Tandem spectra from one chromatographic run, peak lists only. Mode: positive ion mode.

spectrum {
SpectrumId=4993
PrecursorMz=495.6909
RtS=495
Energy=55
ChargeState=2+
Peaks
{70.066, 6} | {178.078, 56} | {179.086, 100} | {180.089, 20} | {256.133, 4} | {299.038, 5}
}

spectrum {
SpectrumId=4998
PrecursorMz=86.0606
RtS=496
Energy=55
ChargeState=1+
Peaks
{68.050, 1} | {69.034, 13} | {86.061, 100}
}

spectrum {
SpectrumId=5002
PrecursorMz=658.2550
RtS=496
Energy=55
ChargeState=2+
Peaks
{170.030, 5} | {178.078, 42} | {179.086, 100} | {180.089, 10} | {188.041, 10}
}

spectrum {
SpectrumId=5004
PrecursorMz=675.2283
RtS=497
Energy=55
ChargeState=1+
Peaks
{56.966, 7} | {164.050, 25} | {178.078, 25} | {179.086, 58} | {180.089, 5} | {186.008, 22} |
{187.102, 7} | {189.045, 7} | {204.018, 17} | {231.092, 100}
}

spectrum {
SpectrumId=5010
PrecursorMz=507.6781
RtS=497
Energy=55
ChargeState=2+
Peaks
{86.061, 15} | {87.045, 5} | {167.997, 7} | {178.078, 36} | {179.086, 100} | {180.089, 12} |
{186.008, 65} | {204.018, 48} | {209.023, 6} | {364.086, 6}
}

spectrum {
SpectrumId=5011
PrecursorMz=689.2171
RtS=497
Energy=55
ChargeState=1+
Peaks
{56.966, 27} | {143.002, 7} | {160.028, 6} | {161.012, 14} | {167.997, 9} | {179.086, 11} |
{186.008, 100} | {204.018, 75} | {209.024, 13} | {227.034, 5}
}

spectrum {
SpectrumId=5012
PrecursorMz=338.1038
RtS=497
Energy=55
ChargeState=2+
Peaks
{56.966, 12} | {160.028, 21} | {178.078, 51} | {179.086, 100} | {180.089, 10} | {186.008, 21} |
{204.018, 15} | {241.054, 23} | {255.033, 11} | {273.044, 22}
}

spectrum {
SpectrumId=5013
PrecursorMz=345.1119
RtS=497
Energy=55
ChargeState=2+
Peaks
{56.966, 10} | {161.012, 7} | {167.997, 5} | {178.078, 74} | {179.086, 100} | {180.089, 13} |
{186.008, 55} | {202.552, 6} | {204.018, 46} | {209.024, 8}
}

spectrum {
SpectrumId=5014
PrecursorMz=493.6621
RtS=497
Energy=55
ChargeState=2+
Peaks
{70.066, 11} | {178.078, 36} | {179.086, 100} | {180.089, 10} | {186.008, 27} | {204.018, 23}
}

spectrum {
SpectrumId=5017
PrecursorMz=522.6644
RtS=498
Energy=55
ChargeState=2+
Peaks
{86.061, 6} | {126.092, 6} | {160.028, 5} | {178.078, 47} | {179.086, 100} | {180.089, 18} |
{186.008, 45} | {204.018, 38} | {209.024, 7} | {364.086, 6}
}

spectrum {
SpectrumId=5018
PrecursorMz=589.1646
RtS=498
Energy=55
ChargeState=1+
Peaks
{56.966, 40} | {146.997, 30} | {178.078, 44} | {179.086, 89} | {190.003, 31} | {241.054, 86} |
{253.054, 43} | {255.033, 33} | {271.064, 44} | {273.044, 100}
}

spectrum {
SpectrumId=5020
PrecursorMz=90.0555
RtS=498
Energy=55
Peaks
{60.956, 29} | {90.056, 100}
}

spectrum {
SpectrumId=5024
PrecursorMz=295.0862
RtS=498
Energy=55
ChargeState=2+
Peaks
{56.966, 19} | {128.002, 8} | {146.013, 8} | {164.023, 23} | {178.078, 79} | {179.086, 100} |
{180.089, 12} | {182.034, 12} | {241.054, 20} | {273.044, 22}
}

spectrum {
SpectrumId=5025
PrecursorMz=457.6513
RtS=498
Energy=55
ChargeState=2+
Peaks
{110.072, 5} | {178.078, 36} | {179.086, 100} | {180.089, 16} | {186.008, 7} | {204.018, 6}
}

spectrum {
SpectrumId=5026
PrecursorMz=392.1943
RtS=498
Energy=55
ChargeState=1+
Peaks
{70.066, 6} | {88.076, 4} | {149.023, 14} | {169.122, 6} | {178.078, 54} | {179.086, 100} |
{180.089, 25} | {181.093, 4}
}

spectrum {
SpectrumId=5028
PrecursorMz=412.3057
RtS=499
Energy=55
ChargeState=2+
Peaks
{58.066, 24} | {81.071, 48} | {84.081, 36} | {102.092, 59} | {123.117, 41} | {129.102, 28} |
{145.050, 75} | {179.086, 100} | {202.108, 74} | {283.263, 77}
}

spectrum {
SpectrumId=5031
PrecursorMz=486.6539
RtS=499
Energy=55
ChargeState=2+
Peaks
{178.078, 42} | {179.086, 100} | {180.089, 12} | {190.003, 7} | {208.013, 6} | {241.054, 11} |
{253.054, 10} | {271.064, 9} | {273.044, 11} | {368.081, 8}
}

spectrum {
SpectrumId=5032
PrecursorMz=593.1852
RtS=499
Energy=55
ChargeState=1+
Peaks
{120.024, 6} | {122.040, 13} | {124.019, 7} | {132.024, 36} | {140.014, 5} | {147.035, 8} |
{149.050, 30} | {178.078, 48} | {179.086, 100} | {180.089, 8}
}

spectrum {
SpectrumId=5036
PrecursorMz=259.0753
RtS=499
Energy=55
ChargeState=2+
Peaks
{99.971, 7} | {178.078, 85} | {179.086, 100} | {180.089, 13} | {202.855, 5} | {241.054, 21} |
{253.054, 11} | {255.033, 8} | {271.064, 10} | {273.043, 19}
}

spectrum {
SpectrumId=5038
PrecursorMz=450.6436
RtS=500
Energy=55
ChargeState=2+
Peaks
{127.087, 6} | {178.078, 36} | {179.086, 100} | {180.089, 13} | {211.144, 5} | {241.054, 5} |
{245.081, 5} | {253.054, 5} | {271.064, 5} | {273.043, 5}
}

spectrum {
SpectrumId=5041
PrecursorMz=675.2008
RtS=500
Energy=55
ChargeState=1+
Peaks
{56.966, 30} | {161.012, 16} | {164.050, 27} | {178.078, 31} | {179.086, 71} | {186.008, 93} |
{187.102, 8} | {204.018, 78} | {209.023, 12} | {231.092, 100}
}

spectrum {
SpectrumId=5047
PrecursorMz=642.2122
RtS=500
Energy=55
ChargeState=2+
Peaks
{178.078, 38} | {179.086, 100} | {180.089, 12} | {190.002, 8} | {241.054, 10} | {253.054, 11} |
{271.064, 12} | {273.043, 11} | {350.070, 8} | {368.081, 13}
}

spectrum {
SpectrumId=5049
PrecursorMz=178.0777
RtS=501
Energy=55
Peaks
{176.062, 1} | {178.077, 100}
}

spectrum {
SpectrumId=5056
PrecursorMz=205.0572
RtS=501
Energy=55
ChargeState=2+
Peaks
{92.050, 13} | {120.045, 100} | {121.029, 14} | {121.048, 9} | {149.023, 97} | {162.055, 8} |
{178.078, 27} | {179.087, 35} | {180.088, 10} | {273.043, 8}
}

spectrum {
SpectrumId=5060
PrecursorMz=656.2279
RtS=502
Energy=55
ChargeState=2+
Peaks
{178.078, 36} | {179.086, 100} | {180.089, 17} | {186.008, 28} | {204.018, 27} | {209.024, 5} |
{364.086, 7}
}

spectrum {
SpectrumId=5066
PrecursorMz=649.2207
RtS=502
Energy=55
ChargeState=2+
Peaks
{129.103, 7} | {132.024, 7} | {178.078, 37} | {179.086, 100} | {180.089, 17} | {186.008, 25} |
{204.018, 22} | {364.085, 6}
}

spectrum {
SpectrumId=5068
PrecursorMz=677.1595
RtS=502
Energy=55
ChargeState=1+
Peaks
{56.966, 44} | {165.070, 51} | {178.078, 43} | {179.086, 100} | {180.089, 30} | {186.007, 99} |
{204.018, 88} | {231.092, 71} | {232.096, 23} | {264.011, 24}
}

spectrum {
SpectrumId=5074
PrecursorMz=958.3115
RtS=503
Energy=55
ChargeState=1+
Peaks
{120.024, 7} | {122.039, 5} | {132.024, 48} | {134.039, 9} | {150.034, 11} | {159.071, 31} |
{175.066, 5} | {178.078, 36} | {179.086, 100} | {180.089, 8}
}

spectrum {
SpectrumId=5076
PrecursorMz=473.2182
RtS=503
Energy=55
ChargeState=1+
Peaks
{110.072, 9} | {178.078, 61} | {179.086, 100} | {180.089, 7}
}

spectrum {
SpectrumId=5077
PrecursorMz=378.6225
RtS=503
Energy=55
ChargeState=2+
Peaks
{178.078, 38} | {179.086, 100} | {180.089, 12} | {241.054, 6} | {253.054, 6} | {271.064, 6} |
{273.044, 6}
}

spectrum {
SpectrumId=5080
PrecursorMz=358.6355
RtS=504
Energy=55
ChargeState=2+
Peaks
{136.062, 13} | {178.078, 54} | {179.086, 100} | {180.089, 15} | {184.065, 5} | {202.075, 5} |
{227.071, 8} | {245.081, 14}
}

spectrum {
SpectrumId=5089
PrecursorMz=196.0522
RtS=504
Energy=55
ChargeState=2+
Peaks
{56.966, 33} | {97.992, 7} | {128.002, 13} | {146.013, 10} | {153.070, 5} | {164.023, 15} |
{167.086, 12} | {178.078, 58} | {179.086, 100} | {180.089, 15}
}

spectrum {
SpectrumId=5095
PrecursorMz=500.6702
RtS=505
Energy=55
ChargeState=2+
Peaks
{86.061, 8} | {120.081, 5} | {167.997, 5} | {178.078, 39} | {179.086, 100} | {180.089, 18} |
{186.008, 44} | {204.018, 34} | {209.024, 5} | {364.085, 6}
}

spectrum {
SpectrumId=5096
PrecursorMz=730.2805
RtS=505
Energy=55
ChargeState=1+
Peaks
{56.966, 34} | {160.028, 25} | {161.012, 18} | {178.078, 13} | {179.086, 27} | {186.008, 94} |
{204.018, 100} | {209.023, 20} | {227.070, 12} | {245.081, 20}
}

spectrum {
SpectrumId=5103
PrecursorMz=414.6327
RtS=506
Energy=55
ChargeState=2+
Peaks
{128.002, 4} | {146.013, 4} | {164.023, 15} | {178.078, 43} | {179.086, 100} | {180.089, 11} |
{182.034, 8} | {312.092, 4}
}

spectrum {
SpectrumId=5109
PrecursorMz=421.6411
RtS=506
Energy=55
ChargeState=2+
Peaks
{160.028, 16} | {178.039, 9} | {178.078, 46} | {179.086, 100} | {180.089, 14} | {186.008, 21} |
{204.018, 17} | {263.081, 21}
}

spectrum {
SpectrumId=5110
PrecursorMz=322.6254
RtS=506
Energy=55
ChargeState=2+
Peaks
{165.070, 6} | {178.078, 54} | {179.086, 100} | {180.089, 6} | {201.091, 21} | {219.102, 8} |
{227.070, 4} | {245.081, 7}
}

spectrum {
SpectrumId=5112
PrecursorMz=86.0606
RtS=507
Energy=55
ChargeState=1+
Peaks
{68.050, 1} | {69.034, 15} | {86.061, 100}
}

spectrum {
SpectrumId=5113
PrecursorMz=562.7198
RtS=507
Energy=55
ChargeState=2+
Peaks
{178.078, 42} | {179.086, 100} | {180.089, 14} | {281.117, 6} | {299.128, 12} | {324.123, 11} |
{342.134, 12}
}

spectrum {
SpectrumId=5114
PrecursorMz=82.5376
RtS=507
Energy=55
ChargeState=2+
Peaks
{55.055, 34} | {56.966, 100} | {67.511, 21} | {68.303, 8} | {71.030, 47} | {74.184, 9} |
{76.516, 15} | {80.035, 10} | {80.777, 8} | {100.025, 15}
}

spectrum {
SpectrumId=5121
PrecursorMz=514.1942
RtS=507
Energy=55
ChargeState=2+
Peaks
{178.078, 50} | {179.086, 100} | {180.089, 12} | {227.070, 9} | {245.081, 16} | {298.107, 6} |
{316.118, 6}
}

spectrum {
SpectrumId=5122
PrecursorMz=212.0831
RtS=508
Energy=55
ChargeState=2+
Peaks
{70.066, 31} | {86.097, 10} | {169.076, 86} | {170.080, 19} | {178.078, 23} | {179.086, 36} |
{185.071, 20} | {193.076, 100} | {194.080, 29} | {231.092, 33}
}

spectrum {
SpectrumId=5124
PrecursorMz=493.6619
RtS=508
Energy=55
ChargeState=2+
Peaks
{167.997, 4} | {178.078, 42} | {179.086, 100} | {180.089, 11} | {186.008, 38} | {204.018, 29} |
{209.023, 4} | {241.054, 5} | {304.871, 5} | {364.086, 5}
}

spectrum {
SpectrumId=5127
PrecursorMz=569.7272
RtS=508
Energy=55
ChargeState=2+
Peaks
{160.028, 5} | {178.078, 40} | {179.086, 100} | {180.089, 10} | {186.008, 10} | {201.091, 5} |
{204.018, 9} | {299.128, 8} | {324.123, 7} | {342.134, 9}
}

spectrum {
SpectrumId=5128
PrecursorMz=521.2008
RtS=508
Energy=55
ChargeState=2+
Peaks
{160.028, 13} | {165.009, 5} | {178.039, 5} | {178.078, 42} | {179.086, 100} | {180.089, 12} |
{183.020, 6} | {186.007, 5} | {204.018, 4} | {245.081, 7}
}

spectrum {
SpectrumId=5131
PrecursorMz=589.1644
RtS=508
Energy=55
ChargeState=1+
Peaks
{56.966, 40} | {146.997, 32} | {178.078, 45} | {179.086, 84} | {190.002, 29} | {241.054, 90} |
{253.054, 44} | {255.033, 32} | {271.064, 40} | {273.043, 100}
}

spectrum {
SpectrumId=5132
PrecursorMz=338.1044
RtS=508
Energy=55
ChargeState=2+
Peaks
{56.966, 11} | {160.028, 17} | {178.078, 53} | {179.086, 100} | {180.089, 8} | {186.007, 24} |
{204.018, 19} | {241.054, 22} | {255.033, 10} | {273.043, 24}
}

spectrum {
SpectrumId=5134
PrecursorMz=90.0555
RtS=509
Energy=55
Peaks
{61.055, 44} | {61.065, 53} | {65.040, 48} | {65.984, 46} | {65.993, 51} | {66.028, 49} |
{68.953, 100} | {72.938, 49} | {87.005, 92} | {90.055, 93}
}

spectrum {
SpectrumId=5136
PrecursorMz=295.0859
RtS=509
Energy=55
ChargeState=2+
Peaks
{56.966, 20} | {128.002, 9} | {146.012, 6} | {164.023, 25} | {178.078, 77} | {179.086, 100} |
{180.089, 11} | {182.034, 13} | {241.054, 14} | {273.043, 16}
}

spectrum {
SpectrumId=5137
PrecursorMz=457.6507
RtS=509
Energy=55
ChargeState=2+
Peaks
{178.078, 42} | {179.086, 100} | {180.089, 14} | {186.007, 16} | {204.018, 18}
}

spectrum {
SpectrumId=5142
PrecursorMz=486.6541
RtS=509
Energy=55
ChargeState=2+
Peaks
{178.078, 47} | {179.086, 100} | {180.089, 15} | {190.002, 8} | {208.013, 7} | {241.054, 11} |
{253.054, 10} | {271.064, 10} | {273.043, 14} | {368.081, 8}
}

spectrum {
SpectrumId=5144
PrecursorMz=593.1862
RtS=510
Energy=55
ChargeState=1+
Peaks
{120.024, 6} | {122.040, 15} | {124.019, 6} | {132.024, 36} | {140.014, 5} | {147.035, 8} |
{149.050, 33} | {178.078, 49} | {179.086, 100} | {180.089, 7}
}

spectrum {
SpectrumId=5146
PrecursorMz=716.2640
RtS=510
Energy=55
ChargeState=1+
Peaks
{56.966, 20} | {146.997, 18} | {178.078, 42} | {179.086, 100} | {227.070, 20} | {241.054, 41} |
{245.081, 36} | {253.054, 25} | {271.065, 23} | {273.043, 45}
}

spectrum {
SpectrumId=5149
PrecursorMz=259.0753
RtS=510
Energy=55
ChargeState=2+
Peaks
{99.971, 7} | {178.078, 87} | {179.086, 100} | {180.089, 15} | {223.043, 6} | {241.054, 22} |
{253.054, 10} | {255.033, 12} | {271.064, 8} | {273.043, 22}
}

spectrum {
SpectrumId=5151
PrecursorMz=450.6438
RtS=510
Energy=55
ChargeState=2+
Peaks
{110.072, 4} | {178.078, 42} | {179.086, 100} | {180.089, 16} | {190.002, 4} | {241.054, 6} |
{245.081, 5} | {253.054, 5} | {273.044, 5} | {368.081, 4}
}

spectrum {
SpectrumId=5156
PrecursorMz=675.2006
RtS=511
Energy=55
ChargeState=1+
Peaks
{56.966, 36} | {161.012, 19} | {164.050, 17} | {178.078, 30} | {179.086, 62} | {186.008, 100} |
{204.018, 94} | {209.023, 20} | {227.034, 9} | {231.092, 65}
}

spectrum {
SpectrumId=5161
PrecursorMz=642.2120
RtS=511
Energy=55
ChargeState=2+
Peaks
{178.078, 37} | {179.086, 100} | {180.089, 13} | {241.054, 8} | {253.054, 7} | {271.064, 8} |
{273.043, 9} | {286.301, 10} | {298.301, 7} | {368.081, 11}
}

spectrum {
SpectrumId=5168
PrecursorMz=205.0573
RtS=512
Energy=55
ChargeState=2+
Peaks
{72.938, 10} | {104.908, 9} | {113.964, 11} | {120.045, 35} | {121.029, 16} | {149.023, 100} |
{178.078, 42} | {179.086, 66} | {180.089, 21} | {304.880, 18}
}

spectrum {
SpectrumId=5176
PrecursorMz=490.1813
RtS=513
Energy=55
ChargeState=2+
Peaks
{70.066, 11} | {178.078, 38} | {179.086, 100} | {180.089, 13}
}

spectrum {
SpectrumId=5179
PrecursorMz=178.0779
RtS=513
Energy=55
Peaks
{176.062, 1} | {178.077, 100}
}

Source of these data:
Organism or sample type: Bacteroides fragilis
MS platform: Thermo Q-Exactive HF
Study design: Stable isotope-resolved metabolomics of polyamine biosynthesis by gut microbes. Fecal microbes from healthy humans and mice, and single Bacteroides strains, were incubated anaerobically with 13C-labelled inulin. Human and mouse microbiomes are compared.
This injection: time: 24 h; method: Fmoc-derivatization-LC-HRMS; strain: ATCC 25285; treatment: 13C-labelled inulin tracer; material: microbial cells
Data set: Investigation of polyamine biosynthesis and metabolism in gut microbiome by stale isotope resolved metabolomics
